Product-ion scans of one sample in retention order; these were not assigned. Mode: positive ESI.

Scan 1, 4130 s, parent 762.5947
621.669 = 2.1
185.045 = 8.7
184.041 = 100.0

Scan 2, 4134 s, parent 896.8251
879.985 = 85.0
878.861 = 100.0
878.173 = 74.9
860.355 = 32.3
859.216 = 28.0
852.638 = 20.9
839.051 = 18.4
837.829 = 60.2
731.620 = 18.2
703.783 = 26.7
601.657 = 42.8
569.689 = 39.4
507.279 = 44.7
258.165 = 22.3

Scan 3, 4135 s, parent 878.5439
842.917 = 4.5
837.053 = 7.3
834.720 = 4.4
787.781 = 6.9
754.580 = 4.8
733.633 = 8.9
696.876 = 7.7
649.519 = 6.3
604.620 = 100.0
603.841 = 11.0
596.470 = 10.9
500.438 = 7.4
385.273 = 6.4
274.916 = 7.8

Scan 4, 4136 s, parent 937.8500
921.678 = 28.1
920.924 = 34.2
919.888 = 100.0
909.335 = 18.6
907.938 = 15.2
899.276 = 15.1
882.693 = 15.1
875.647 = 25.6
823.011 = 18.0
683.917 = 35.2
656.630 = 23.6
655.592 = 24.9
629.588 = 71.4
458.462 = 16.3

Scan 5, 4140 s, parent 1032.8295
1015.912 = 17.7
999.940 = 23.2
974.832 = 24.1
973.958 = 25.5
973.011 = 36.5
971.963 = 17.5
849.278 = 20.6
768.657 = 43.4
631.840 = 28.0
614.656 = 33.5
613.731 = 100.0
612.661 = 45.1
504.383 = 18.4
265.291 = 38.7

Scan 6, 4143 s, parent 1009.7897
186.077 = 13.5
185.077 = 25.3
184.073 = 100.0
125.000 = 3.8

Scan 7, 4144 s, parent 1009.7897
992.792 = 20.4
992.103 = 48.9
991.149 = 100.0
973.886 = 27.9
964.740 = 22.1
949.299 = 22.7
922.059 = 38.1
770.704 = 36.7
769.777 = 43.6
752.595 = 18.2
731.609 = 35.1
705.496 = 55.8
479.717 = 18.9
433.472 = 18.4

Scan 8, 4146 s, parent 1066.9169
1050.104 = 21.2
1049.225 = 100.0
1048.621 = 32.4
1024.948 = 24.0
1023.724 = 18.4
1021.594 = 24.0
1007.941 = 35.0
1007.281 = 36.8
1005.173 = 25.0
1004.057 = 20.5
979.086 = 18.6
933.820 = 29.1
883.968 = 22.4
640.641 = 19.0

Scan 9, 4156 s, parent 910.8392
904.664 = 18.3
894.919 = 36.4
893.283 = 20.2
892.079 = 100.0
853.539 = 22.2
850.035 = 16.9
841.180 = 14.9
838.980 = 25.6
811.837 = 19.9
801.650 = 11.0
672.092 = 16.1
648.583 = 24.2
602.962 = 17.7
509.756 = 21.2

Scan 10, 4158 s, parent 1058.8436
1040.994 = 24.3
999.915 = 29.3
998.879 = 7.6
875.959 = 8.4
820.711 = 23.6
802.553 = 17.8
794.609 = 7.3
730.490 = 100.0
729.525 = 51.6
632.875 = 8.3
612.804 = 8.4
504.572 = 8.1
435.226 = 14.7
264.253 = 8.2

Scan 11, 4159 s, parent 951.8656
934.082 = 8.4
933.103 = 5.2
695.666 = 40.2
694.590 = 41.8
693.609 = 14.7
673.740 = 5.2
647.623 = 35.0
646.614 = 83.6
645.714 = 45.9
625.853 = 5.1
624.581 = 8.2
623.717 = 44.3
622.632 = 100.0
621.572 = 41.3

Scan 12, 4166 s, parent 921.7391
904.839 = 53.4
885.197 = 5.3
650.604 = 12.7
649.759 = 4.9
622.674 = 18.1
602.706 = 6.7
600.672 = 10.7
576.569 = 100.0
575.583 = 64.5
508.803 = 8.1
494.486 = 7.3
452.508 = 6.8
451.542 = 6.6
311.272 = 6.2

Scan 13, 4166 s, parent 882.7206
865.789 = 100.0
864.811 = 25.0
864.158 = 8.3
847.622 = 16.9
840.799 = 5.8
824.379 = 11.5
795.603 = 16.7
783.901 = 5.9
697.604 = 15.5
625.682 = 6.6
561.558 = 16.3
491.128 = 6.8
451.486 = 6.6
197.124 = 18.0

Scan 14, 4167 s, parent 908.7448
891.246 = 28.8
890.137 = 18.3
872.642 = 15.4
850.829 = 22.9
833.113 = 57.9
811.791 = 24.4
792.428 = 18.9
748.890 = 18.7
741.723 = 16.7
655.316 = 16.8
494.738 = 37.7
480.785 = 35.7
466.264 = 40.7
283.205 = 100.0

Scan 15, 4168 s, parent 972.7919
955.957 = 78.0
954.913 = 46.5
651.634 = 42.2
650.612 = 48.8
649.685 = 16.3
627.610 = 56.2
626.604 = 100.0
625.635 = 50.1

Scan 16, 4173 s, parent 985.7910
968.280 = 26.7
967.130 = 100.0
950.049 = 13.4
949.002 = 14.7
928.578 = 46.0
925.954 = 30.8
910.985 = 13.9
897.141 = 14.3
773.804 = 20.7
732.540 = 13.6
677.740 = 45.9
655.574 = 12.9
549.609 = 14.0
437.137 = 30.3

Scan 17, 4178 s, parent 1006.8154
989.101 = 74.1
988.137 = 100.0
973.038 = 30.7
971.030 = 34.4
970.020 = 31.1
967.447 = 22.3
966.241 = 38.6
961.031 = 26.2
946.755 = 43.9
823.788 = 38.6
768.724 = 65.6
710.101 = 19.7
578.648 = 20.8
563.931 = 17.7

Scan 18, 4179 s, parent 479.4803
462.463 = 2.1
461.214 = 3.1
426.497 = 9.6
425.481 = 100.0
407.471 = 6.1
405.488 = 18.9
293.332 = 2.9
237.241 = 2.0
205.248 = 2.3

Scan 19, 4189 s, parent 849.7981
849.793 = 100.0
832.849 = 2.1
829.696 = 1.4
822.943 = 1.2
748.610 = 1.7
666.666 = 1.6
621.652 = 7.4
599.615 = 1.2
597.309 = 1.5
596.349 = 1.7
593.442 = 1.9
575.740 = 1.3
512.210 = 1.6
423.519 = 1.2

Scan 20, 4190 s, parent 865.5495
848.460 = 21.7
847.414 = 4.0
491.523 = 100.0
340.042 = 10.6
333.384 = 2.3

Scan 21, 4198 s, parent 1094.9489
1077.860 = 16.2
1076.999 = 100.0
1049.236 = 14.8
1041.393 = 15.4
1035.018 = 11.4
1033.229 = 14.8
1020.887 = 11.3
962.000 = 30.5
856.720 = 13.7
801.774 = 9.7
668.806 = 26.3
635.538 = 12.5
549.867 = 10.5
521.515 = 13.4

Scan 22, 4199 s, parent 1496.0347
922.643 = 22.7
921.573 = 43.5
903.622 = 38.8
900.677 = 46.3
899.642 = 100.0
898.697 = 19.7
897.618 = 32.4
895.557 = 20.5
893.645 = 25.2
876.497 = 20.3
874.695 = 19.6
872.543 = 65.4
871.462 = 96.9
853.580 = 26.9

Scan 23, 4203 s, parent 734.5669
717.542 = 2.7
716.637 = 4.5
675.713 = 3.8
637.603 = 3.4
496.379 = 2.2
185.058 = 14.0
184.093 = 100.0

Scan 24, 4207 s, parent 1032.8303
1015.973 = 15.5
1015.088 = 20.9
1014.037 = 20.2
987.137 = 17.8
973.929 = 15.9
972.907 = 100.0
960.007 = 14.3
946.952 = 7.0
848.870 = 19.4
775.739 = 6.9
632.477 = 11.0
616.715 = 9.4
614.746 = 20.4
264.213 = 15.2

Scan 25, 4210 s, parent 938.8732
934.264 = 15.0
922.075 = 69.7
921.103 = 100.0
919.975 = 89.1
879.926 = 39.7
878.445 = 17.2
868.187 = 23.4
794.659 = 23.5
684.564 = 28.3
636.620 = 17.2
631.513 = 14.8
630.638 = 20.4
563.260 = 27.9
430.847 = 22.9

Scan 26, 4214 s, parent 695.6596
679.492 = 7.0
678.690 = 100.0
677.559 = 9.8
596.608 = 4.2
486.549 = 14.3
485.470 = 4.7
472.398 = 10.3
471.449 = 8.0
458.483 = 13.0
457.400 = 11.5
418.399 = 6.3
417.418 = 5.8
394.457 = 6.3
191.120 = 5.2

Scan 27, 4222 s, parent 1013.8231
1013.814 = 59.6
757.477 = 50.7
756.605 = 18.4
731.444 = 80.7
730.493 = 22.9
729.622 = 14.5
686.463 = 9.8
685.519 = 80.8
684.479 = 31.5
683.611 = 15.4
577.583 = 15.1
437.163 = 100.0
436.152 = 23.2
435.185 = 40.6

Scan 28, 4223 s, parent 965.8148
948.845 = 52.3
947.999 = 100.0
946.980 = 88.9
933.826 = 39.6
922.338 = 57.9
912.301 = 52.3
879.558 = 47.4
878.080 = 36.7
836.960 = 32.7
809.060 = 33.4
728.182 = 33.5
684.553 = 43.8
657.847 = 33.6
588.515 = 51.1

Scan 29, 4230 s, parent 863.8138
845.940 = 96.9
832.786 = 100.0
822.870 = 71.6
821.196 = 61.8
723.695 = 93.8
721.663 = 32.6
636.521 = 42.3
580.331 = 65.7
578.582 = 34.9
533.841 = 51.3
463.702 = 80.3
455.394 = 38.1
407.333 = 40.2
251.241 = 62.0

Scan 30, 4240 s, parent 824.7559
807.713 = 39.6
781.621 = 14.8
751.046 = 14.8
662.698 = 38.6
644.762 = 75.6
579.817 = 16.7
578.601 = 21.6
553.508 = 57.9
552.611 = 71.0
551.575 = 90.8
550.571 = 100.0
549.621 = 23.0
524.504 = 26.9
523.533 = 18.0

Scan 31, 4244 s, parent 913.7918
896.899 = 100.0
896.237 = 31.2
895.099 = 63.6
891.160 = 38.4
867.800 = 39.0
853.627 = 57.5
852.873 = 58.6
814.045 = 37.2
742.758 = 35.1
686.373 = 27.0
684.446 = 37.1
659.483 = 29.8
631.406 = 30.7
391.152 = 35.8

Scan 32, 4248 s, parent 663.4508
551.328 = 13.7
495.264 = 100.0
439.202 = 48.8
383.139 = 11.8

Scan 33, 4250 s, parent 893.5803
874.939 = 41.8
867.122 = 100.0
860.020 = 30.2
833.789 = 61.0
760.853 = 31.8
686.840 = 67.5
649.781 = 36.3
636.682 = 54.9
565.547 = 68.9
552.602 = 50.9
536.680 = 44.5
533.603 = 53.3
518.400 = 72.9
319.345 = 90.3

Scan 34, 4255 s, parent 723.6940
715.383 = 21.2
707.550 = 20.5
706.591 = 96.2
705.570 = 59.8
681.570 = 100.0
679.590 = 20.5
665.568 = 15.8
660.839 = 19.6
626.733 = 29.6
625.649 = 69.4
600.654 = 34.0
599.634 = 64.3
364.277 = 95.9
361.445 = 30.8

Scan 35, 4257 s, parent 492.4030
474.562 = 100.0
419.479 = 12.8
267.196 = 30.6

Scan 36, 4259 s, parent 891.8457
875.359 = 66.4
873.866 = 49.9
806.009 = 17.8
640.342 = 13.2
639.442 = 53.5
635.761 = 38.2
621.609 = 37.4
593.668 = 21.0
587.614 = 100.0
553.531 = 20.4
430.290 = 9.1
404.363 = 21.4
297.363 = 19.9

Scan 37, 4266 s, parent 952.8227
935.880 = 51.2
935.083 = 28.2
917.818 = 11.9
889.230 = 7.8
679.620 = 6.6
678.820 = 8.8
653.637 = 10.1
651.775 = 8.8
650.729 = 7.1
630.787 = 5.9
607.646 = 100.0
606.731 = 100.0
605.734 = 36.8
311.293 = 11.0

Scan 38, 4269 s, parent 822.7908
713.371 = 20.7
551.498 = 56.1
549.485 = 100.0
523.476 = 27.1
431.078 = 17.9
305.692 = 17.9
288.088 = 17.9
264.268 = 29.0
254.842 = 20.0
251.790 = 25.0
239.235 = 21.2
184.073 = 79.8
121.908 = 20.2
95.085 = 31.3

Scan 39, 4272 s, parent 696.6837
696.675 = 100.0
678.710 = 25.5
654.636 = 5.5
640.018 = 17.0
626.608 = 13.4
599.748 = 10.9
573.556 = 4.2
540.451 = 6.1
434.191 = 3.8
223.069 = 4.1
221.144 = 13.1
206.041 = 4.2
148.088 = 5.7

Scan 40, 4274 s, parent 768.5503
759.418 = 9.8
751.859 = 7.5
750.761 = 10.7
744.920 = 4.2
722.776 = 4.1
712.807 = 5.4
667.628 = 5.2
639.516 = 5.1
629.504 = 11.5
627.739 = 100.0
590.757 = 5.2
588.617 = 8.3
264.168 = 3.9
193.072 = 5.0

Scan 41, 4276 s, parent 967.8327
950.143 = 63.0
949.119 = 100.0
942.163 = 13.5
939.105 = 11.0
910.938 = 13.0
906.855 = 15.1
883.007 = 14.1
881.331 = 11.8
880.382 = 15.3
869.027 = 11.6
757.754 = 13.7
756.456 = 11.4
698.006 = 12.2
685.574 = 11.7

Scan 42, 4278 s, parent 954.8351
938.040 = 7.7
937.039 = 40.0
936.032 = 19.9
699.672 = 21.5
673.655 = 71.6
672.605 = 5.7
671.570 = 91.4
653.029 = 6.2
651.642 = 7.8
649.702 = 10.5
645.527 = 28.7
627.548 = 100.0
605.643 = 10.3
351.291 = 13.7

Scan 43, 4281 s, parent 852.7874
835.870 = 20.4
580.612 = 2.1
579.586 = 100.0
578.627 = 86.9
577.639 = 23.6
553.588 = 61.5
552.600 = 58.1
551.621 = 19.7

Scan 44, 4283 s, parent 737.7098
233.118 = 2.0
187.081 = 4.0
186.077 = 32.8
185.077 = 34.7
184.073 = 100.0
125.000 = 3.2

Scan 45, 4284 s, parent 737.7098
720.582 = 25.9
719.794 = 100.0
718.853 = 20.0
708.052 = 14.2
690.338 = 16.6
677.107 = 36.9
661.634 = 14.4
639.600 = 19.3
591.486 = 14.9
537.549 = 14.7
524.452 = 15.0
451.309 = 19.6
184.965 = 23.1
184.081 = 39.3

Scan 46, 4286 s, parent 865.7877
848.781 = 20.1
847.858 = 36.1
825.518 = 63.2
820.074 = 44.4
806.682 = 78.4
747.663 = 76.0
683.611 = 100.0
608.707 = 67.3
525.609 = 37.1
507.567 = 49.2
397.354 = 41.4

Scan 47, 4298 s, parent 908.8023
652.643 = 15.1
651.648 = 26.7
628.602 = 14.7
627.594 = 26.9
626.590 = 54.5
625.613 = 100.0
624.620 = 24.2
623.607 = 28.6
604.568 = 8.7
603.535 = 7.8
601.709 = 7.9
600.763 = 11.5
599.578 = 17.9
597.627 = 7.6

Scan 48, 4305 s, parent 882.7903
865.983 = 40.2
865.090 = 27.6
796.728 = 15.9
627.605 = 61.1
626.638 = 47.3
625.639 = 29.7
602.571 = 34.0
601.662 = 79.7
600.602 = 100.0
599.582 = 60.1
598.701 = 37.9
597.932 = 17.9
515.567 = 19.9
461.484 = 15.2

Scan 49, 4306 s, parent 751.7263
735.655 = 5.1
734.629 = 31.1
733.899 = 5.4
709.740 = 14.6
693.730 = 5.6
629.798 = 4.6
627.676 = 5.0
611.686 = 10.3
414.460 = 4.2
392.309 = 100.0
390.348 = 8.8
389.317 = 37.7
364.330 = 52.4
361.310 = 22.4

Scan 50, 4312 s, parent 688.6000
672.984 = 38.7
671.618 = 75.2
670.578 = 100.0
643.615 = 46.1
634.890 = 34.7
629.341 = 44.4
597.497 = 40.5
579.698 = 42.5
548.856 = 42.5
412.284 = 34.4
349.750 = 45.5
281.312 = 30.6
279.027 = 37.0
229.015 = 31.4

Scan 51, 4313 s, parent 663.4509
551.328 = 14.1
495.265 = 100.0
439.203 = 47.6
383.140 = 11.3

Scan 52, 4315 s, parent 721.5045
721.499 = 100.0
705.605 = 16.6
704.984 = 8.1
704.000 = 10.5
694.048 = 9.1
593.627 = 8.5
468.783 = 7.8
384.374 = 6.6
365.410 = 7.1
353.435 = 13.8
352.278 = 43.5
351.330 = 39.3
347.244 = 10.0
301.377 = 6.3

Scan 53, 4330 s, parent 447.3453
431.113 = 3.2
430.358 = 2.7
429.373 = 6.2
411.497 = 2.5
307.155 = 29.9
289.105 = 100.0
148.967 = 7.3
141.055 = 50.0
99.102 = 9.7

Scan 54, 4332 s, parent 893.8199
880.179 = 24.8
877.965 = 33.9
876.943 = 72.4
875.303 = 24.7
868.603 = 33.2
865.794 = 30.9
859.760 = 29.5
853.267 = 41.5
839.169 = 34.5
835.787 = 100.0
612.603 = 23.8
585.786 = 31.3
554.968 = 68.7
553.550 = 35.3

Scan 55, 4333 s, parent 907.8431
890.957 = 33.1
890.201 = 10.6
634.698 = 16.0
633.676 = 15.9
632.695 = 7.6
608.647 = 78.7
607.658 = 100.0
606.654 = 76.0
605.694 = 50.0
604.629 = 21.3
580.686 = 25.3
579.578 = 19.2
578.611 = 17.8
577.661 = 8.6

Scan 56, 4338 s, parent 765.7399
748.393 = 6.1
747.710 = 8.1
720.296 = 2.5
707.493 = 2.4
705.435 = 5.6
667.526 = 2.9
625.397 = 6.2
624.564 = 100.0
623.571 = 5.5
377.393 = 2.2
183.994 = 4.1

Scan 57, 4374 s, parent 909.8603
891.902 = 100.0
881.969 = 29.3
763.356 = 21.3
653.810 = 20.8
636.691 = 57.5
635.776 = 23.3
610.792 = 20.1
609.878 = 45.0
608.658 = 21.8
607.776 = 48.8
606.629 = 23.5
605.800 = 21.3
581.495 = 31.9
579.642 = 28.6

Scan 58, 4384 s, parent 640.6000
633.543 = 47.1
622.613 = 77.6
395.253 = 39.8
331.338 = 38.8
326.329 = 42.6
301.079 = 38.7
291.319 = 37.8
283.262 = 100.0
263.303 = 35.6
238.807 = 40.0
145.948 = 33.6
132.040 = 39.3

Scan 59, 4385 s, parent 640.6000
623.662 = 11.8
622.814 = 100.0
596.458 = 20.4
583.607 = 7.6
582.355 = 12.7
514.129 = 15.9
410.080 = 12.9
313.320 = 10.9
307.330 = 13.3
230.217 = 4.9
198.246 = 21.7

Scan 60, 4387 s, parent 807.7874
439.175 = 22.5
185.076 = 11.2
184.073 = 100.0
125.000 = 4.3

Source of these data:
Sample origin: Mus musculus
Mass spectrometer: LTQ Orbitrap Velos
Study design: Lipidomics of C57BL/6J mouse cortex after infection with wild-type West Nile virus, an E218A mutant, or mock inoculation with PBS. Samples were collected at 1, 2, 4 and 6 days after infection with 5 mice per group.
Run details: material: brain cortex; time: 2 days; treatment: West Nile virus E218A mutant; method: LC-MS/MS lipidomics, positive mode, C18 150 mm; extract: MPLEx chloroform/methanol, lipid phase; strain: C57BL/6J
Dataset: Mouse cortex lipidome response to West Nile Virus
